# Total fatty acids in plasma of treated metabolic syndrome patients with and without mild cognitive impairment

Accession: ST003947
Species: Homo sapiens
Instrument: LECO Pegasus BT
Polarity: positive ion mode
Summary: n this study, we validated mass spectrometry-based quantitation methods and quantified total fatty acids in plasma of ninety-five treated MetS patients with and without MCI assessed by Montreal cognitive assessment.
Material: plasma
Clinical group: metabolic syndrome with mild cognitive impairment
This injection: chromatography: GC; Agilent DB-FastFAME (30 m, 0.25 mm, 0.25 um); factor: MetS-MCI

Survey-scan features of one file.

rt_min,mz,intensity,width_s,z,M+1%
9.29,74.015,6.4e1,413,-,-
10.42,55.054,3.1e4,145,-,-
14.44,67.054,3.1e4,86,-,-
14.44,81.070,2.6e4,52,-,-
18.94,79.054,2.3e3,20,-,-
